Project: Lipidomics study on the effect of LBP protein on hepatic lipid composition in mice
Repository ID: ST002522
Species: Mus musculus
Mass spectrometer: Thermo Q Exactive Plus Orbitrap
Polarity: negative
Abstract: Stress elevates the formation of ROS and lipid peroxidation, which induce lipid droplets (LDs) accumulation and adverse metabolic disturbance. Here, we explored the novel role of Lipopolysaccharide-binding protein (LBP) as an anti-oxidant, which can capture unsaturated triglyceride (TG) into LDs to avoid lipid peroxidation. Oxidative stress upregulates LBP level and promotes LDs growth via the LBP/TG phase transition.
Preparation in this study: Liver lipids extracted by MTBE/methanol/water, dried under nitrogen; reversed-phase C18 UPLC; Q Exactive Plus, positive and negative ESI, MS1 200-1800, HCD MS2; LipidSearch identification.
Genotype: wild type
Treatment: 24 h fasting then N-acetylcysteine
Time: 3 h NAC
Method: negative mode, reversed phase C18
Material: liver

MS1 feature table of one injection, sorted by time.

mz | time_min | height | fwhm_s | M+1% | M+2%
726.627 | 12.93 | 1.7e5 | 8 | - | -
720.615 | 12.93 | 1.6e5 | 7 | - | -
837.661 | 12.93 | 8.2e4 | 7 | - | -
643.535 | 12.93 | 6.0e4 | 6 | - | -
1086.730 | 12.96 | 1.0e6 | 6 | 63 | -
758.607 | 12.96 | 7.7e5 | 11 | 47 | -
265.148 | 12.96 | 7.0e5 | 6 | 13 | -
732.591 | 12.96 | 5.3e5 | 7 | 46 | 15
953.694 | 12.96 | 3.5e5 | 4 | 44 | -
972.734 | 12.96 | 3.4e5 | 6 | - | -
248.961 | 12.96 | 2.1e5 | 23 | - | -
914.687 | 12.96 | 1.9e5 | 7 | - | -
316.948 | 12.96 | 1.5e5 | 22 | - | -
669.550 | 12.96 | 1.5e5 | 4 | - | -
311.202 | 12.96 | 1.2e5 | 23 | - | -
1007.736 | 12.96 | 1.0e5 | 15 | - | -
225.113 | 12.96 | 9.4e4 | 47 | - | -
242.943 | 12.96 | 7.7e4 | 21 | - | -
387.114 | 12.96 | 7.5e4 | 7 | - | -
836.540 | 12.96 | 7.2e4 | 37 | - | -
684.547 | 12.98 | 3.9e5 | 5 | - | -
208.065 | 12.98 | 3.2e5 | 7 | - | -
768.546 | 12.98 | 1.1e5 | 21 | - | -
242.176 | 12.98 | 8.6e4 | 119 | - | -
739.512 | 12.98 | 7.9e4 | 40 | - | -
377.273 | 12.98 | 7.0e4 | 41 | - | -
891.720 | 13.00 | 2.1e5 | 8 | 80 | -
220.146 | 13.00 | 7.0e4 | 19 | - | -
726.561 | 13.02 | 8.5e5 | 7 | 54 | 14
808.623 | 13.02 | 5.6e5 | 8 | 50 | 19
859.612 | 13.02 | 5.4e5 | 7 | - | -
859.845 | 13.02 | 3.2e5 | 7 | - | -
989.647 | 13.02 | 2.3e5 | 11 | 56 | -
1046.627 | 13.02 | 1.8e5 | 11 | - | -
1005.613 | 13.02 | 1.5e5 | 7 | - | -
1004.615 | 13.02 | 1.5e5 | 15 | - | -
832.665 | 13.02 | 1.1e5 | 12 | - | -
714.509 | 13.02 | 1.0e5 | 19 | - | -
1009.622 | 13.02 | 7.1e4 | 8 | - | -
207.102 | 13.02 | 6.2e4 | 46 | - | -
215.173 | 13.05 | 1.1e6 | 7 | - | -
214.929 | 13.05 | 9.1e5 | 8 | 15 | -
849.662 | 13.05 | 8.6e5 | 14 | 60 | 46
938.689 | 13.05 | 5.6e5 | 7 | 55 | 20
215.180 | 13.05 | 4.7e5 | 7 | - | -
1742.369 | 13.05 | 3.2e5 | 11 | 122 | 78
876.683 | 13.05 | 3.2e5 | 11 | 65 | -
943.654 | 13.05 | 2.9e5 | 10 | 57 | -
860.143 | 13.05 | 2.4e5 | 11 | - | -
973.669 | 13.05 | 1.5e5 | 12 | 68 | -
1076.772 | 13.05 | 1.2e5 | 7 | 89 | -
1007.625 | 13.05 | 1.2e5 | 11 | - | -
902.697 | 13.05 | 9.9e4 | 14 | - | -
215.676 | 13.05 | 9.1e4 | 7 | - | -
223.097 | 13.05 | 7.1e4 | 68 | - | -
267.196 | 13.05 | 6.8e4 | 44 | - | -
711.560 | 13.07 | 8.9e5 | 8 | 51 | 9
728.641 | 13.07 | 4.2e5 | 7 | 42 | -
782.608 | 13.07 | 3.0e5 | 8 | 43 | -
301.227 | 13.07 | 1.3e5 | 10 | - | -
737.577 | 13.07 | 1.2e5 | 8 | 35 | -
231.921 | 13.07 | 9.2e4 | 8 | - | -
291.041 | 13.07 | 9.1e4 | 44 | - | -
201.076 | 13.07 | 7.0e4 | 47 | - | -
712.646 | 13.09 | 9.6e5 | 7 | 65 | 12
710.564 | 13.09 | 1.9e5 | 10 | - | -
301.217 | 13.09 | 1.3e5 | 12 | - | -
872.684 | 13.12 | 3.9e5 | 7 | 49 | 27
697.615 | 13.12 | 1.3e5 | 5 | - | -
976.738 | 13.14 | 1.5e5 | 5 | - | -
1053.773 | 13.14 | 8.1e4 | 5 | - | -
1057.638 | 13.14 | 7.4e4 | 5 | - | -
1190.767 | 13.14 | 5.9e4 | 5 | - | -
995.667 | 13.16 | 7.5e5 | 18 | 64 | 22
810.639 | 13.16 | 2.1e5 | 6 | 44 | -
917.651 | 13.16 | 2.0e5 | 14 | 57 | 40
985.638 | 13.16 | 1.2e5 | 7 | - | -
624.594 | 13.18 | 3.2e5 | 6 | - | -
1063.655 | 13.18 | 2.9e5 | 8 | 60 | -
832.606 | 13.18 | 1.4e5 | 7 | - | -
724.645 | 13.23 | 5.4e5 | 8 | 58 | -
734.630 | 13.23 | 5.3e5 | 8 | - | -
736.645 | 13.23 | 4.8e5 | 7 | 60 | -
1330.211 | 13.23 | 4.2e5 | 5 | 101 | -
914.689 | 13.23 | 4.1e5 | 10 | - | -
940.800 | 13.23 | 3.2e5 | 11 | - | -
299.259 | 13.23 | 1.3e5 | 85 | - | -
771.641 | 13.25 | 1.1e6 | 7 | 48 | -
791.538 | 13.25 | 5.4e5 | 10 | 44 | -
735.633 | 13.25 | 5.2e5 | 8 | - | -
1302.220 | 13.25 | 4.8e5 | 5 | - | -
676.625 | 13.25 | 3.8e5 | 11 | - | -
720.617 | 13.25 | 3.8e5 | 8 | 43 | -
786.629 | 13.25 | 3.5e5 | 11 | - | -
728.538 | 13.25 | 3.1e5 | 8 | - | -
778.658 | 13.25 | 2.9e5 | 7 | - | -
677.628 | 13.25 | 2.8e5 | 11 | - | -
787.545 | 13.25 | 2.5e5 | 5 | - | -
722.632 | 13.25 | 1.8e5 | 15 | - | -
217.014 | 13.25 | 1.3e5 | 41 | - | -
693.734 | 13.27 | 4.5e5 | 5 | - | -
912.770 | 13.27 | 3.8e5 | 7 | - | -
729.543 | 13.27 | 2.6e5 | 10 | - | -
688.604 | 13.27 | 2.4e5 | 8 | - | -
774.527 | 13.27 | 2.2e5 | 12 | - | -
1314.225 | 13.32 | 8.8e5 | 6 | 67 | -
384.935 | 13.32 | 3.4e5 | 8 | - | -
800.618 | 13.32 | 3.3e5 | 11 | - | -
765.523 | 13.32 | 2.8e5 | 5 | - | -
705.615 | 13.34 | 1.0e6 | 7 | 54 | -
1288.209 | 13.34 | 6.6e5 | 5 | - | -
708.615 | 13.34 | 3.5e5 | 8 | - | -
1083.764 | 13.34 | 2.4e5 | 5 | - | -
700.526 | 13.34 | 2.1e5 | 4 | - | -
778.588 | 13.34 | 1.7e5 | 7 | - | -
748.512 | 13.34 | 1.6e5 | 8 | - | -
704.631 | 13.37 | 1.5e5 | 8 | - | -
810.683 | 13.39 | 9.3e5 | 5 | - | -
992.663 | 13.39 | 7.5e5 | 7 | 53 | -
214.172 | 13.39 | 4.6e5 | 5 | - | -
970.667 | 13.39 | 3.9e5 | 5 | 70 | -
895.699 | 13.39 | 2.8e5 | 4 | - | -
214.179 | 13.39 | 2.4e5 | 5 | - | -
214.423 | 13.39 | 2.3e5 | 5 | 22 | -
1060.653 | 13.39 | 1.9e5 | 7 | - | -
696.614 | 13.39 | 1.7e5 | 5 | - | -
283.264 | 13.39 | 1.1e5 | 7 | - | -
680.620 | 13.41 | 3.5e5 | 9 | - | -
728.641 | 13.41 | 2.9e5 | 5 | 46 | -
929.694 | 13.43 | 6.2e5 | 8 | 40 | -
1028.770 | 13.43 | 2.4e5 | 10 | 74 | -
997.682 | 13.43 | 1.8e5 | 5 | - | -
670.582 | 13.46 | 1.2e6 | 7 | 38 | 12
1032.758 | 13.46 | 4.8e5 | 7 | 68 | 28
832.605 | 13.46 | 1.6e5 | 25 | - | -
876.672 | 13.46 | 8.9e4 | 10 | - | -
344.135 | 13.46 | 6.9e4 | 7 | - | -
211.097 | 13.46 | 6.5e4 | 54 | - | -
415.270 | 13.46 | 6.2e4 | 8 | - | -
730.647 | 13.48 | 1.4e5 | 8 | - | -
810.639 | 13.48 | 8.5e4 | 7 | - | -
787.629 | 13.48 | 8.3e4 | 5 | - | -
729.542 | 13.48 | 7.7e4 | 7 | - | -
941.695 | 13.52 | 8.5e5 | 6 | 52 | 13
1009.684 | 13.52 | 2.3e5 | 7 | 51 | -
905.733 | 13.52 | 1.4e5 | 7 | 66 | -
714.607 | 13.52 | 6.0e4 | 7 | - | -
1463.960 | 13.52 | 5.9e4 | 18 | - | -
863.677 | 13.55 | 4.7e5 | 8 | 57 | 53
858.638 | 13.55 | 2.7e5 | 6 | 65 | 27
885.551 | 13.55 | 1.7e5 | 58 | 60 | -
805.580 | 13.55 | 1.7e5 | 23 | - | -
826.632 | 13.55 | 1.6e5 | 6 | 56 | -
890.698 | 13.55 | 1.5e5 | 7 | - | -
218.427 | 13.55 | 1.4e5 | 7 | - | -
828.574 | 13.55 | 1.3e5 | 18 | - | -
852.571 | 13.55 | 1.2e5 | 50 | - | -
1124.784 | 13.55 | 8.5e4 | 6 | - | -
218.678 | 13.55 | 7.6e4 | 8 | - | -
208.065 | 13.57 | 4.2e5 | 11 | - | -
235.926 | 13.57 | 2.3e5 | 19 | - | -
813.683 | 13.57 | 2.1e5 | 7 | 51 | -
242.943 | 13.57 | 2.1e5 | 11 | - | -
206.972 | 13.57 | 1.9e5 | 23 | - | -
742.540 | 13.57 | 1.7e5 | 22 | 46 | -
738.508 | 13.57 | 1.7e5 | 30 | 39 | 30
764.521 | 13.57 | 1.5e5 | 18 | - | -
377.273 | 13.57 | 1.5e5 | 10 | - | -
714.508 | 13.57 | 1.0e5 | 18 | - | -
261.134 | 13.57 | 7.8e4 | 55 | - | -
299.099 | 13.57 | 7.1e4 | 12 | - | -
387.114 | 13.57 | 7.0e4 | 14 | - | -
242.176 | 13.60 | 1.0e5 | 19 | - | -
226.966 | 13.60 | 9.0e4 | 10 | - | -
256.955 | 13.60 | 8.5e4 | 10 | - | -
1149.795 | 13.60 | 6.8e4 | 8 | 108 | -
848.677 | 13.62 | 4.6e5 | 8 | 53 | 17
367.906 | 13.62 | 3.6e5 | 15 | 17 | -
255.233 | 13.62 | 3.4e5 | 15 | - | -
960.745 | 13.62 | 2.3e5 | 7 | 67 | -
299.919 | 13.62 | 1.5e5 | 21 | - | -
900.708 | 13.62 | 1.2e5 | 11 | 87 | -
846.673 | 13.62 | 1.1e5 | 12 | - | -
390.870 | 13.62 | 1.1e5 | 54 | - | -
1059.765 | 13.62 | 1.1e5 | 11 | 84 | 47
726.662 | 13.62 | 1.1e5 | 6 | - | -
1004.769 | 13.62 | 1.0e5 | 6 | - | -
836.540 | 13.62 | 6.2e4 | 22 | - | -
648.630 | 13.64 | 1.1e6 | 7 | 42 | -
248.961 | 13.64 | 8.3e5 | 10 | 5 | -
316.948 | 13.64 | 6.7e5 | 13 | 8 | -
733.646 | 13.64 | 6.7e5 | 5 | 43 | -
1009.750 | 13.64 | 2.4e5 | 10 | 58 | 26
793.555 | 13.64 | 2.3e5 | 5 | - | -
827.564 | 13.64 | 2.2e5 | 70 | - | -
730.556 | 13.64 | 2.2e5 | 5 | 51 | -
378.918 | 13.64 | 2.2e5 | 11 | - | -
736.647 | 13.64 | 2.0e5 | 7 | - | -
728.557 | 13.64 | 2.0e5 | 5 | - | -
986.759 | 13.64 | 1.8e5 | 10 | 41 | -
